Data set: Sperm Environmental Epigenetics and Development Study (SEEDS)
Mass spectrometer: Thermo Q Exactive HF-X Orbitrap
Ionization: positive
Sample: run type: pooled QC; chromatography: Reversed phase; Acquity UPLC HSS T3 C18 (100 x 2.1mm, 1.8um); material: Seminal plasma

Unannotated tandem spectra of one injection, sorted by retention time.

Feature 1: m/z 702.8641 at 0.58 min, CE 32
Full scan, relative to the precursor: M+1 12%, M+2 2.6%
mz	RA
90.977	36
158.964	41
226.951	100
294.939	7
362.926	25
430.914	8

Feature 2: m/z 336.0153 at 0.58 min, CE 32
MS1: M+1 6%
mz	RA
200.041	100

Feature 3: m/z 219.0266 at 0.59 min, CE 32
mz	RA
62.982	10
82.945	100
86.993	8
90.977	33
159.051	100
177.061	52
202.056	7

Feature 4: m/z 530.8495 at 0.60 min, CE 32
mz	RA
112.896	13
150.014	67
164.930	20
165.988	18
177.024	14
191.077	16
200.041	100
216.015	15
219.083	71
277.038	12

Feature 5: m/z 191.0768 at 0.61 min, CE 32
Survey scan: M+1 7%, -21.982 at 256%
mz	RA
84.053	4
111.028	6
112.881	4
125.866	5
157.034	5
173.029	42
191.078	100

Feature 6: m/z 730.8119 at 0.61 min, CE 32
mz	RA
104.107	46
164.930	21
175.119	15
177.025	21
191.040	14
200.040	24
219.083	19
283.070	100
299.044	62
300.047	11

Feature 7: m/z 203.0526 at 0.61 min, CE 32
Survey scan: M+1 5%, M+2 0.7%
mz	RA
112.112	20
129.139	29
133.946	3
203.053	100

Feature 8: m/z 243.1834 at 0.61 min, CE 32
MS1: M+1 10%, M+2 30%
mz	RA
104.107	100

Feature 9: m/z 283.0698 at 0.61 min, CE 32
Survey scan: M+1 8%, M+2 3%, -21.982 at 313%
mz	RA
152.959	1
283.070	100

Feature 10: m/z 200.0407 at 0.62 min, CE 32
mz	RA
66.261	71
110.670	100

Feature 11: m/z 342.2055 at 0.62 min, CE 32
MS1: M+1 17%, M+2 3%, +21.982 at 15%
mz	RA
104.107	100

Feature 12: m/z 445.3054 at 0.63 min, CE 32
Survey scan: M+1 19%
mz	RA
104.107	100

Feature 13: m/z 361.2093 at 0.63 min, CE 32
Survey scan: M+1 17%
mz	RA
104.107	100

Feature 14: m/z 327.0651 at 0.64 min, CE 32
mz	RA
72.081	63
89.107	51
98.984	64
262.977	100
280.988	71
308.991	47

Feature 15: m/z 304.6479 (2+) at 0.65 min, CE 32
mz	RA
74.060	59
84.045	23
84.081	21
129.103	100
140.071	16
203.103	44
216.135	25
231.098	16
295.644	15
378.199	39

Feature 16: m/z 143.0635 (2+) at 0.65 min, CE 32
mz	RA
56.050	13
69.034	10
84.045	95
98.060	25
110.071	82
115.087	11
120.061	62
125.023	20
156.077	100
157.079	9

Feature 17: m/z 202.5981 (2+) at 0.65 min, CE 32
mz	RA
84.044	6
84.081	7
112.112	59
129.139	100
130.050	6
185.052	3

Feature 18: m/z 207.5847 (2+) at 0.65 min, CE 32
mz	RA
60.045	20
74.060	20
84.045	100
110.072	25
120.066	38
130.050	22
156.077	26
189.088	23
249.098	32
267.109	31

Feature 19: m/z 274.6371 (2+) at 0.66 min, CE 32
mz	RA
84.045	44
84.081	15
102.055	100
120.066	15
129.066	18
130.050	25
240.097	25
241.082	38
257.124	89
258.108	48

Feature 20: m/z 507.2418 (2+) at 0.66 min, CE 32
mz	RA
110.072	39
129.102	8
253.092	8
392.707	24
443.193	7
498.238	10
498.733	18
499.228	8
507.243	100
647.344	10

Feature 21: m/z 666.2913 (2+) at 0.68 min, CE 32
mz	RA
110.071	70
129.102	6
195.088	8
225.099	10
276.155	6
592.765	8
593.262	4
657.285	13
657.782	7
666.293	100

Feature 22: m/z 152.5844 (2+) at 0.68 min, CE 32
mz	RA
56.050	15
60.056	13
70.065	19
84.044	87
85.029	14
112.087	15
116.071	17
121.068	27
129.582	17
175.119	100

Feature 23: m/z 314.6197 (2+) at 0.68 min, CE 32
mz	RA
70.029	27
84.045	62
84.081	29
88.039	98
110.071	100
133.061	37
282.472	59
282.807	31
340.187	45
404.216	30

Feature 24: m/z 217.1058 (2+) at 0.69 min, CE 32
mz	RA
70.065	6
84.044	100
102.055	9
116.071	9
154.061	4
175.119	28
199.095	17
286.151	43
287.151	6
304.161	18

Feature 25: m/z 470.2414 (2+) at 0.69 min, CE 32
mz	RA
84.044	10
101.071	9
110.071	21
133.061	19
244.092	9
404.215	8
412.728	7
431.274	12
470.241	100
568.335	10

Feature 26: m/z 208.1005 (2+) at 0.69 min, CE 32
mz	RA
70.065	7
84.044	100
116.071	11
154.061	5
175.119	23
227.103	4
269.124	5
286.151	35
287.148	5
304.162	13

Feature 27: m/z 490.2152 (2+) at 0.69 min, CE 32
mz	RA
84.081	21
88.039	13
110.071	41
129.102	25
133.061	27
195.088	18
244.093	14
276.155	11
416.688	17
490.215	100

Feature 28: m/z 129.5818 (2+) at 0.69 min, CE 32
mz	RA
56.050	4
70.065	4
83.060	78
84.044	100
84.081	18
112.112	6

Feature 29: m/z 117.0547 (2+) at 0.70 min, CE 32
mz	RA
58.065	73
59.073	100
69.034	87
71.049	36
71.068	38
72.081	65
73.029	66
99.044	28
100.112	47
117.055	47

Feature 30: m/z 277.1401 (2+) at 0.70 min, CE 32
mz	RA
70.065	13
84.081	41
88.039	13
110.071	100
127.087	12
129.102	58
134.045	23
195.088	31
219.627	16
277.140	58

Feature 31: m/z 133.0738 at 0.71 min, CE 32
mz	RA
88.059	3
90.055	57
91.059	100
115.069	5

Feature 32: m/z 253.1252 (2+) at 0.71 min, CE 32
mz	RA
74.060	3
110.071	100
111.075	4
116.071	13
138.066	8
156.077	18
235.119	78
236.122	10

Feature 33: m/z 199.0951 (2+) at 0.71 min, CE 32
mz	RA
70.065	8
84.044	100
88.039	9
116.070	10
136.039	7
139.051	7
154.064	6
181.061	24
227.103	6
286.151	39

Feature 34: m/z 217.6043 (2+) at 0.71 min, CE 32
mz	RA
70.065	6
84.044	100
102.054	10
116.071	8
175.119	27
199.096	19
269.123	5
286.151	46
287.148	9
304.162	22

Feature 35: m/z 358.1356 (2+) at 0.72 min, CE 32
mz	RA
84.045	62
84.081	49
110.072	67
136.932	58
186.086	67
196.950	100
200.068	48
214.964	75
237.975	97
341.107	63

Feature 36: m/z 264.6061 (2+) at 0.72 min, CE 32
mz	RA
84.044	18
88.039	41
110.072	28
132.077	100
156.077	26
189.576	12
217.078	15
226.083	58
249.100	14
267.109	19

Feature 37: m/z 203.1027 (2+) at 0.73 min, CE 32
mz	RA
84.044	19
98.060	11
112.112	31
126.055	62
129.139	54
130.050	8
138.055	100
144.066	47
168.066	21
186.076	16

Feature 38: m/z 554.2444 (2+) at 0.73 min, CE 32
mz	RA
84.044	22
84.081	23
110.071	44
129.102	30
195.088	16
472.208	15
545.239	41
545.734	100
546.232	30
554.245	62

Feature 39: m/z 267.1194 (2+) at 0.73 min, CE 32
mz	RA
84.045	39
87.055	44
110.071	54
156.078	48
175.120	73
221.105	33
228.596	39
249.100	100
250.095	40
290.146	62

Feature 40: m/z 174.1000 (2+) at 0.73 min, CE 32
mz	RA
84.045	22
84.081	48
85.071	8
105.584	21
110.060	9
119.581	100
120.083	12
128.070	8
142.584	28
165.587	7

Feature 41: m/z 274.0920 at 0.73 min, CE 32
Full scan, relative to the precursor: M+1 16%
mz	RA
60.045	17
121.029	100
150.055	18
151.040	30
167.034	72
179.035	26
196.061	25
197.045	51
214.072	21
274.088	55

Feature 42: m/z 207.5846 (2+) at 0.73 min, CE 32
mz	RA
84.044	100
110.072	29
130.050	19
139.060	15
153.066	98
156.077	41
167.062	24
190.067	38
249.098	20
267.108	24

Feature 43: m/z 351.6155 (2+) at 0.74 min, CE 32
mz	RA
126.055	14
181.050	11
184.045	20
190.547	15
193.050	31
200.023	11
223.060	8
232.065	34
241.071	100
241.573	12

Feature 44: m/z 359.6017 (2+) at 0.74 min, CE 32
mz	RA
84.045	48
102.055	40
126.055	31
138.054	39
141.066	67
159.077	100
187.071	88
204.087	54
257.022	75
284.088	43

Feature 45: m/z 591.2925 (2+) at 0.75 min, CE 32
mz	RA
84.044	6
87.055	5
110.072	11
132.077	10
226.082	6
243.108	5
431.272	7
568.333	7
582.780	12
591.293	100

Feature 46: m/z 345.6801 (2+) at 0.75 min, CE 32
mz	RA
70.065	9
74.060	13
84.044	6
112.086	6
166.114	13
175.119	12
203.103	6
230.634	14
323.668	6
345.680	100

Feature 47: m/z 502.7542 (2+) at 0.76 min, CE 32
mz	RA
84.044	14
84.081	40
129.102	100
130.050	16
147.077	19
186.124	14
234.110	17
493.749	71
494.249	39
502.755	89

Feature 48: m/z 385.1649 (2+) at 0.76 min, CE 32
mz	RA
84.045	34
87.055	45
88.039	46
110.072	94
132.077	47
156.077	100
226.081	28
367.644	26
368.140	32
527.222	24

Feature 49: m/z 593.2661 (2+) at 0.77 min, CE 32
mz	RA
87.055	4
110.071	18
159.077	10
385.700	7
518.306	5
529.221	7
535.754	5
584.267	8
584.756	9
593.267	100

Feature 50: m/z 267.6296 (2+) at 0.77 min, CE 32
mz	RA
74.060	42
84.044	41
110.071	77
156.077	60
175.119	22
176.082	32
221.103	72
249.098	100
304.161	26
433.204	17

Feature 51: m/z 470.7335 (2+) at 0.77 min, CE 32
mz	RA
84.044	7
88.039	10
110.071	28
129.102	9
133.061	23
244.093	10
404.711	8
431.274	12
470.734	100
568.333	10

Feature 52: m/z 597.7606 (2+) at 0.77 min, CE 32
mz	RA
84.081	11
105.066	23
110.072	26
129.103	14
195.088	11
216.098	13
276.155	11
524.236	11
589.252	8
597.762	100

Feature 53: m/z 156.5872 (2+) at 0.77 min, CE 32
mz	RA
55.055	5
72.081	20
95.060	4
110.025	4
110.071	100
111.075	6
213.099	9

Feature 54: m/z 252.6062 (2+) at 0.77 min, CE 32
mz	RA
70.065	4
84.045	5
110.071	100
116.071	11
138.067	7
156.077	18
235.119	82

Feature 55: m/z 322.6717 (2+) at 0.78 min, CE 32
mz	RA
84.081	42
129.102	100
198.126	5
215.996	5
216.134	5
222.125	5
240.134	10
314.157	7
322.672	68
405.208	15

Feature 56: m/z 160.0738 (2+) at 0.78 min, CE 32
mz	RA
55.054	10
60.081	47
83.050	11
101.060	100
107.552	4
110.071	13
130.555	11
136.076	6
147.045	5
156.077	6

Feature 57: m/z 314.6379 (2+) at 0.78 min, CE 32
mz	RA
70.029	25
84.044	49
88.039	86
110.071	100
133.061	41
270.142	26
282.801	52
284.670	23
302.479	27
340.185	25

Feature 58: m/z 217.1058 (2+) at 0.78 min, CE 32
mz	RA
70.065	12
72.081	16
84.045	100
102.055	16
130.050	23
162.587	17
175.119	36
189.088	13
286.150	32
304.164	24

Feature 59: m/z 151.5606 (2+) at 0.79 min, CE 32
mz	RA
56.942	27
72.937	39
74.953	46
86.953	23
88.968	87
90.948	29
104.964	100
110.072	37
118.943	41
132.958	30

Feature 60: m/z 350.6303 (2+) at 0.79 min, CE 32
mz	RA
84.044	49
110.071	100
126.056	33
129.103	69
130.051	43
138.055	40
147.077	42
204.088	38
253.093	44
629.212	41
